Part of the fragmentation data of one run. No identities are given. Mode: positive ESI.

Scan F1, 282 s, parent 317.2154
133.100 18
148.056 19
151.932 17
155.088 17
190.067 18
239.086 18
239.161 100
256.154 23
256.167 25
258.188 20
259.200 18
276.199 20
299.195 53
306.145 19

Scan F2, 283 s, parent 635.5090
54.982 6
151.084 6
209.154 6
211.769 8
318.246 7
322.234 80
323.239 22
328.183 13
332.213 8
333.224 8
336.250 100
337.253 46
351.239 9
504.289 6

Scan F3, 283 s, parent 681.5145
52.970 6
322.226 8
336.250 100
337.253 26
339.191 12
350.226 18
351.223 7
352.224 8
352.257 7
353.111 13
366.262 20
368.241 30
369.236 7
370.256 7

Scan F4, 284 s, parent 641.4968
218.116 5
296.259 6
297.262 5
318.241 7
328.184 22
328.223 32
329.194 6
329.228 8
330.223 5
332.221 12
336.251 100
337.248 21
338.257 6
368.242 6

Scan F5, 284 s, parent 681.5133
160.073 4
263.149 3
336.250 100
337.252 17
338.257 5
350.230 22
351.235 5
352.233 5
353.101 4
366.260 10
367.235 5
367.269 4
368.240 29
369.250 5

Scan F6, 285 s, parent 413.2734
56.030 7
168.978 6
181.125 6
190.014 6
233.099 6
277.215 9
303.147 6
317.204 12
335.744 6
336.191 9
336.249 100
337.253 15
338.248 8
349.227 6

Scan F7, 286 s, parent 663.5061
249.149 7
317.210 11
336.251 100
337.254 26
338.259 9
350.230 47
351.232 27
352.244 35
353.110 17
353.168 9
353.251 8
358.147 9
368.241 61
369.242 13

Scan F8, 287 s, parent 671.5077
160.072 30
186.031 18
243.071 9
328.229 14
336.251 28
350.230 15
355.110 10
358.148 100
358.238 28
359.153 23
359.234 15
360.144 16
361.149 14
368.239 18

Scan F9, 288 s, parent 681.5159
160.070 2
221.152 1
296.253 1
318.235 1
336.252 100
337.254 20
338.257 4
350.231 14
351.235 4
366.268 1
368.190 1
368.241 15
369.245 4
372.213 1

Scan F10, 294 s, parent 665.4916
296.257 22
315.235 18
324.242 18
324.739 16
333.231 18
336.251 100
337.256 39
350.230 45
352.226 81
353.230 15
489.872 16
490.374 16
505.868 14
506.371 17

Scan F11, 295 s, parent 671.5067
160.071 100
161.074 12
178.081 16
296.259 10
333.236 8
336.252 58
337.253 33
355.178 12
357.203 19
358.154 10
358.231 88
359.162 12
359.236 35
652.495 8

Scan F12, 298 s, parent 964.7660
336.250 5
337.174 8
451.337 5
453.328 13
454.330 7
471.340 6
621.315 5
633.474 5
649.318 100
650.324 41
651.328 18
651.488 44
652.492 18
653.492 8

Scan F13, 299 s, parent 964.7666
336.254 5
337.251 6
435.314 9
453.328 34
454.331 9
471.339 18
633.472 12
649.320 100
649.502 7
650.323 47
651.327 14
651.488 63
652.495 28
653.493 13

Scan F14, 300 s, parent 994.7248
285.131 31
339.188 31
355.157 34
370.182 31
371.160 24
465.277 29
467.290 31
680.441 87
681.445 77
682.448 35
683.452 100
684.441 62
685.446 44
687.460 31

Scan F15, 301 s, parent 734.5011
256.158 4
291.171 5
296.258 6
324.656 4
336.250 100
337.255 29
338.254 4
352.225 4
361.737 4
417.230 4
420.275 4
421.224 8
422.230 14
637.346 4

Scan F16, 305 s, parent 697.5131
221.148 9
296.259 8
327.154 5
336.252 100
337.254 21
338.252 6
354.758 5
366.218 5
382.215 7
383.225 5
384.233 25
385.234 6
538.837 8
677.464 5

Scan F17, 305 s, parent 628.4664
182.078 5
296.258 19
297.261 5
313.172 4
315.192 7
318.240 25
319.249 7
319.278 4
333.198 5
336.251 100
337.256 14
338.257 4
558.413 4
628.461 6

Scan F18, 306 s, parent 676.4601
219.138 21
296.259 24
315.226 11
319.247 8
336.250 100
337.255 11
351.236 8
358.248 11
359.241 16
360.242 9
361.216 9
362.258 8
366.223 24
368.243 9

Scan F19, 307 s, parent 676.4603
118.941 8
153.075 11
219.136 15
296.258 33
297.256 11
324.740 13
336.248 100
337.247 14
357.201 9
361.203 10
362.259 11
363.196 14
366.224 25
368.236 15

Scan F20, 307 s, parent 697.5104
194.066 12
221.147 25
296.256 38
300.198 12
336.248 100
337.250 13
364.709 11
380.230 14
382.231 11
384.234 31
385.240 17
477.359 12
545.364 12
672.459 11

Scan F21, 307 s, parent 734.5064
160.073 5
216.018 3
272.759 3
291.150 3
296.256 11
336.250 100
337.253 15
338.256 4
359.239 4
421.227 14
422.234 7
422.290 5
570.394 3
574.451 3

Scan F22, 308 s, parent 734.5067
205.157 5
296.260 12
297.264 6
311.001 6
336.251 100
337.252 24
338.255 7
421.227 28
421.691 5
422.232 14
423.230 9
423.282 6
424.267 6
687.461 5

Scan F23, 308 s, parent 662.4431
296.253 8
297.265 6
315.234 6
324.237 4
336.251 40
337.253 8
350.229 8
351.244 9
352.224 100
353.228 17
355.226 5
489.871 6
497.864 6
505.868 5

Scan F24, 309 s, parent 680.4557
247.049 9
278.245 7
296.259 17
325.160 7
336.251 100
337.254 29
339.190 8
350.234 33
351.233 12
365.134 8
367.204 7
368.185 8
368.239 14
511.835 6

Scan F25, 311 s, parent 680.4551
128.846 6
219.132 9
296.259 11
324.112 6
336.250 100
337.257 15
340.146 7
350.182 6
350.231 26
367.176 8
368.237 21
369.250 7
482.281 8
680.446 7

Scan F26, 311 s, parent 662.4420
205.135 3
296.259 8
315.236 4
324.236 3
333.257 4
336.250 29
347.229 3
350.231 13
351.237 4
352.226 100
353.231 16
354.221 6
489.878 3
506.368 3

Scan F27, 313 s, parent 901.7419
89.004 6
126.913 7
156.163 6
177.950 6
263.221 7
275.050 6
278.249 11
296.175 6
296.259 100
297.264 24
298.260 6
315.960 7
336.257 6
550.090 7

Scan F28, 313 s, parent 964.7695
337.176 7
354.250 8
435.320 21
453.329 57
454.333 23
455.334 6
471.341 29
472.341 10
615.465 7
633.483 13
649.315 8
651.489 100
652.490 41
653.491 10

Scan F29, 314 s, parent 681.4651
296.260 21
324.235 13
336.251 100
337.253 42
350.175 11
350.236 22
351.229 9
366.227 20
367.242 10
368.243 11
369.156 9
369.246 9
489.866 14
664.429 11

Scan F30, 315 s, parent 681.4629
55.930 7
168.064 22
296.262 17
310.251 8
336.251 100
337.254 22
350.180 7
350.220 7
366.226 83
367.227 27
368.244 23
369.199 8
441.275 8
482.279 7

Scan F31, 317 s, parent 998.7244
355.164 45
371.164 52
628.391 33
665.449 31
668.430 36
680.446 38
681.448 71
682.451 100
683.446 88
684.434 92
685.450 90
686.434 34
687.379 38
687.435 38

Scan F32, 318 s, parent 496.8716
197.073 13
197.191 16
198.084 18
261.142 18
278.249 14
296.257 100
297.266 29
323.726 12
324.220 23
332.221 28
332.730 15
333.226 14
350.180 16
483.277 15

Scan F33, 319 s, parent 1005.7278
160.070 24
336.250 90
361.170 47
370.219 23
379.185 100
380.202 23
398.228 30
497.289 30
498.287 23
692.440 87
693.469 33
694.455 20
695.457 44
696.457 27

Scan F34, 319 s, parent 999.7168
336.251 32
361.172 28
370.187 35
371.158 41
373.168 27
379.183 36
467.283 32
668.421 27
681.450 28
683.447 100
684.435 58
685.434 77
686.438 51
687.440 28

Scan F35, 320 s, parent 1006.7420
336.250 42
352.217 39
361.174 80
362.170 22
370.226 29
379.184 77
380.185 21
398.220 30
497.284 48
498.294 23
693.458 44
694.470 44
695.450 100
696.451 58

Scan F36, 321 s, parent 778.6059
263.161 62
264.161 9
297.267 10
318.237 8
328.937 5
336.250 41
339.194 5
370.196 6
438.342 5
447.320 10
465.329 100
465.397 5
466.330 26
467.318 7

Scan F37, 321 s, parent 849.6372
151.171 10
175.902 11
223.093 30
224.098 9
263.161 10
296.263 13
315.236 12
336.249 31
346.228 10
366.224 10
459.244 9
533.332 11
536.350 100
537.354 30

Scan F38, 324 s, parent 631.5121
170.118 8
179.177 7
197.192 10
278.248 9
296.259 66
297.263 18
298.263 6
299.216 5
302.262 5
318.238 29
319.244 10
320.275 16
336.250 100
337.253 21

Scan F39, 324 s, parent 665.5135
296.258 10
315.742 3
333.228 3
334.233 3
336.252 100
337.253 20
350.227 9
352.228 77
353.228 19
354.227 8
354.259 6
355.235 3
489.876 6
506.371 2

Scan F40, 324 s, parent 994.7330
336.252 21
339.192 27
370.188 28
465.277 29
485.291 21
663.446 22
665.472 17
680.441 100
681.447 94
682.448 33
683.451 67
684.432 51
685.444 36
687.445 20

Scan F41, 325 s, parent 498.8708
222.185 12
238.143 9
258.067 11
260.156 17
278.250 14
279.250 9
296.259 100
297.262 23
315.213 10
323.216 14
332.226 20
368.194 10
478.349 12
483.282 14

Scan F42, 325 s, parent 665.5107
296.260 8
297.258 3
334.233 5
336.251 100
337.254 22
338.256 3
350.230 5
352.228 48
353.232 17
354.231 5
354.259 6
355.194 3
355.228 3
490.364 4

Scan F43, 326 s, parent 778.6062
263.161 91
264.161 10
287.107 9
296.255 10
336.250 29
337.252 15
392.238 9
392.279 9
447.328 10
463.262 15
464.283 9
465.330 100
466.333 33
467.327 10

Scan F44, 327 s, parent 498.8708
182.158 12
197.079 25
243.117 15
269.165 14
278.248 13
296.258 100
297.261 20
323.212 12
333.240 31
350.174 13
351.180 12
388.169 12
465.284 13
483.296 16

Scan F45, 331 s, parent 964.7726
354.253 7
435.315 13
453.329 38
454.328 17
471.333 8
472.344 7
633.474 7
648.455 7
649.487 15
650.502 15
651.490 100
652.496 37
653.492 11
654.466 12

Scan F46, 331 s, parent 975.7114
269.154 14
287.162 26
336.250 21
349.168 15
352.215 71
353.220 24
370.228 52
371.230 15
467.320 45
644.415 13
663.424 12
665.480 100
666.484 37
668.442 19

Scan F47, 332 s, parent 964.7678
336.252 44
341.206 52
435.315 26
453.323 57
454.334 20
471.339 22
633.475 29
648.453 22
649.499 21
651.491 100
652.490 95
653.494 20
654.473 14
665.490 14

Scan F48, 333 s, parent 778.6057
249.156 6
252.069 6
263.163 55
264.163 11
336.251 44
337.251 10
447.313 11
464.284 6
465.330 100
466.279 10
466.330 33
466.843 8
467.328 7
529.339 6

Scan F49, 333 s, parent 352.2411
117.071 4
121.100 6
161.096 4
250.271 4
254.216 4
267.177 4
293.211 4
312.223 4
332.218 5
334.236 6
350.236 13
350.253 8
350.264 17
352.243 100

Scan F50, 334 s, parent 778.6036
152.069 5
249.160 9
256.155 8
263.162 48
264.164 14
318.242 14
336.252 37
337.252 11
462.272 5
462.313 7
463.279 6
465.331 100
466.330 36
467.341 15

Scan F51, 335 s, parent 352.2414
105.031 6
107.083 5
116.059 5
177.090 5
192.994 6
209.130 6
228.055 6
275.696 5
330.076 5
334.232 31
335.240 5
350.230 22
350.268 31
352.242 100

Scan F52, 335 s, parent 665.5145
296.255 1
318.241 2
334.234 3
335.241 2
336.251 100
337.254 21
338.256 3
339.251 1
350.266 16
351.234 2
351.267 3
352.242 20
353.232 5
354.246 2

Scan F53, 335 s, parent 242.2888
97.105 71
110.142 76
116.017 61
123.902 61
136.818 73
136.970 68
137.028 77
145.001 71
163.146 70
181.157 100
199.024 65
213.118 68
240.163 74
240.189 62

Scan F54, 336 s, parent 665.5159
221.152 1
296.260 2
334.231 2
335.239 2
336.252 100
337.254 16
338.254 3
350.266 30
351.269 6
352.238 15
353.246 3
354.228 1
357.203 1
489.864 1

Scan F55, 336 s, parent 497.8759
179.179 17
197.191 17
215.031 17
261.119 16
296.256 100
297.265 52
323.229 28
324.238 47
331.263 16
333.239 31
333.742 25
340.257 18
341.234 17
350.175 28

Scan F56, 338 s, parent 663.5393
296.260 2
324.233 2
334.231 3
336.251 100
337.255 20
338.254 3
347.223 3
348.217 2
350.266 33
351.270 6
352.240 15
353.237 4
354.233 3
505.864 2

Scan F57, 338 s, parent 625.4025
142.087 13
223.170 9
292.034 4
296.257 100
297.261 22
298.261 8
310.273 33
311.281 6
312.247 8
314.194 5
336.251 28
337.255 8
489.884 7
490.374 7

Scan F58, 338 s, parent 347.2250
109.102 28
141.995 23
154.019 28
173.045 29
224.060 26
266.144 25
292.221 46
310.240 68
323.127 23
331.203 24
332.717 29
340.221 24
345.252 23
347.221 100

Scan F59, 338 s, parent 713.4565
160.070 7
237.114 10
287.164 11
296.266 12
324.235 8
336.251 100
337.257 18
338.260 7
352.216 22
358.231 8
370.226 16
467.318 15
665.477 24
666.486 14

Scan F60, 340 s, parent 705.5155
190.042 5
296.261 8
318.240 13
319.248 5
336.251 100
337.253 29
338.258 7
391.241 5
392.238 14
393.146 6
393.246 5
394.254 5
395.211 7
703.424 5

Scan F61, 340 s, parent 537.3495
139.077 7
200.101 7
232.140 7
261.174 8
268.231 14
311.135 7
336.253 100
337.252 28
337.315 7
356.244 7
395.966 7
509.442 8
515.298 7
515.348 9

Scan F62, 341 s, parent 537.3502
145.100 9
188.055 9
218.074 9
223.162 14
263.157 13
268.225 12
269.231 9
273.164 9
297.251 9
318.236 11
336.253 100
337.256 20
342.245 11
518.351 10

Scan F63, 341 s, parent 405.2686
143.104 7
171.066 9
208.136 8
293.140 14
309.206 7
316.709 9
327.197 7
332.238 9
336.250 100
336.777 8
337.255 18
371.224 8
398.059 7
403.251 9

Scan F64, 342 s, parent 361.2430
81.945 51
106.082 47
110.083 47
127.059 51
140.051 77
166.067 82
181.082 53
296.252 49
315.228 77
324.756 50
325.248 55
328.215 67
352.215 60
359.230 100

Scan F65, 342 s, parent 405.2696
119.087 7
142.059 7
143.052 7
160.072 15
173.129 6
199.102 6
292.126 6
293.136 8
336.250 100
337.253 15
342.344 7
368.735 8
384.231 7
403.266 6

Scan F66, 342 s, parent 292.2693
91.057 32
105.094 20
170.117 41
177.164 19
179.173 33
195.179 20
197.190 39
208.170 19
219.224 20
241.740 19
274.059 19
275.205 20
278.250 100
290.210 39

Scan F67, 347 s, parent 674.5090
160.071 1
336.250 8
337.253 4
350.267 21
351.271 2
361.236 100
362.237 20
363.240 5

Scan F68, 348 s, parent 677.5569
280.229 2
296.258 2
317.208 1
332.251 2
336.249 8
337.252 2
350.265 100
351.269 25
352.242 3
361.235 98
362.237 27
363.238 5
366.233 2
368.243 3

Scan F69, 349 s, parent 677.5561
221.147 1
280.229 2
296.255 1
332.254 2
336.249 5
337.257 2
338.258 1
350.266 100
351.269 23
352.270 4
361.233 26
362.231 16
363.233 3
366.229 2

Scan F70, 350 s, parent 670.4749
151.040 2
160.071 10
247.132 2
336.249 100
337.252 28
338.254 5
350.263 4
351.267 2
353.277 2
357.200 6
358.224 4
361.233 39
362.233 7
503.875 3

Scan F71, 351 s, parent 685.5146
160.071 7
280.230 9
336.251 13
337.249 6
350.267 100
351.273 21
352.240 10
352.270 7
357.199 5
358.232 12
361.235 70
362.232 36
371.157 5
372.246 11

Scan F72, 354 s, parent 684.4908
174.092 8
192.096 8
296.254 9
336.251 24
337.255 9
350.266 100
351.268 32
357.198 16
361.233 61
362.234 13
368.238 6
371.164 7
372.249 9
372.287 9

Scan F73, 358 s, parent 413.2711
143.090 7
182.206 8
267.070 8
269.135 7
317.209 8
336.249 100
337.252 38
348.229 7
354.731 7
356.244 8
362.249 8
384.242 10
394.297 10
396.177 9

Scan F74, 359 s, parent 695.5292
174.084 14
336.251 100
337.252 30
350.233 40
350.264 48
351.236 10
364.242 16
365.206 7
366.245 12
372.248 11
380.238 12
382.255 33
383.224 16
383.263 24

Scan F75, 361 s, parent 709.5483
282.174 7
310.269 7
319.243 7
336.248 20
338.259 10
350.231 15
350.265 100
351.266 19
352.220 7
364.242 12
378.265 18
382.255 50
383.258 28
384.247 8

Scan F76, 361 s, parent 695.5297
182.076 18
336.251 71
337.252 25
350.230 37
350.266 100
351.229 16
351.268 25
365.246 13
366.244 13
366.249 20
368.234 15
380.251 16
382.255 51
383.254 20

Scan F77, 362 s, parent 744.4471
296.257 23
336.249 31
350.265 100
351.268 67
406.252 19
407.262 26
413.267 18
418.275 31
420.312 23
425.793 18
427.244 22
429.248 26
433.350 19
561.350 20

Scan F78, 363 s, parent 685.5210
174.086 8
221.148 4
336.247 12
337.261 4
341.208 5
350.267 100
351.269 18
352.283 5
361.236 61
362.240 8
363.238 4
369.237 4
371.162 8
668.406 4

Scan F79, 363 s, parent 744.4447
318.178 14
336.253 44
337.262 15
350.268 100
351.267 31
388.221 21
415.242 15
420.187 18
421.228 18
430.299 15
432.307 22
502.325 20
561.338 15
562.350 16

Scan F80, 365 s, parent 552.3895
133.066 6
145.104 7
195.157 7
221.136 7
227.226 7
263.167 12
296.262 10
298.804 7
334.234 9
336.250 100
337.255 24
350.260 10
351.728 7
457.729 7

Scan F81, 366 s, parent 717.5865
261.206 11
317.211 12
336.248 21
342.234 12
350.263 64
351.266 17
388.278 26
389.287 14
390.298 100
391.299 17
394.261 15
406.256 32
470.307 18
714.487 10

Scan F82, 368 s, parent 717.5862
310.279 14
317.210 13
336.249 37
342.237 19
350.266 96
351.273 20
370.268 18
371.273 13
388.280 62
389.283 25
390.296 100
391.300 48
392.305 19
406.252 25

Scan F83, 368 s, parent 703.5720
262.178 10
296.261 10
317.208 10
336.250 79
337.257 16
350.265 19
372.287 11
374.141 10
378.269 8
379.182 8
388.283 41
389.289 30
390.296 100
391.299 33

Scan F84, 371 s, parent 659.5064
221.153 1
233.152 7
318.241 2
332.226 3
334.234 6
335.234 2
336.251 100
337.253 8
346.234 6
348.252 2
350.235 19
350.266 55
351.270 10

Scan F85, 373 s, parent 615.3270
164.075 6
217.120 7
301.206 8
304.225 20
305.221 11
310.271 9
336.248 100
337.252 31
350.218 12
350.263 11
438.275 7
597.308 16
604.318 6
612.309 6

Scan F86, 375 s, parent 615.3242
206.128 4
233.153 4
301.137 4
304.222 6
318.243 7
336.116 4
336.251 100
337.252 16
338.248 9
345.259 4
398.216 5
597.304 4
598.305 5
613.330 5

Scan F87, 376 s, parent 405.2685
66.996 22
186.984 17
234.901 18
262.075 20
263.149 17
293.144 31
318.242 36
332.263 19
336.252 100
337.263 33
340.228 18
357.138 18
384.278 18
390.975 18

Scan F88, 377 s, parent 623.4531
233.152 17
296.199 22
296.257 8
297.202 5
297.262 5
310.271 7
312.187 5
336.247 4
350.231 63
350.267 100
351.232 18
351.270 23
352.238 6
352.269 6

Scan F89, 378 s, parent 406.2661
133.002 10
150.923 9
210.134 10
233.160 9
277.103 9
277.215 9
318.242 24
319.239 12
330.239 9
336.251 30
337.240 9
338.260 11
389.156 10
406.264 100

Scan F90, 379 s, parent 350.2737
176.117 9
187.088 6
204.148 10
232.148 7
233.152 100
234.154 18
235.154 7
246.802 7
249.148 8
306.238 9
315.195 6
332.218 9
332.248 12
334.234 8

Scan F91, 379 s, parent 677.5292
233.152 9
318.241 6
336.251 34
337.254 10
349.232 4
350.236 41
350.267 100
351.270 9
352.262 4
361.237 10
362.236 6
364.250 5
366.260 4
406.257 6

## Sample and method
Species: Cyanobacteria
Instrument: maXis
Study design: A collection of cyanobacterial samples (plate 31) analysed by LC-MS/MS on a maXis instrument for GNPS molecular networking. Runs are fractions or extracts of different cyanobacterial strains, with no designed comparison between conditions.
Method: maXis instrument
Dataset: Cyanobacterial collection Plate31
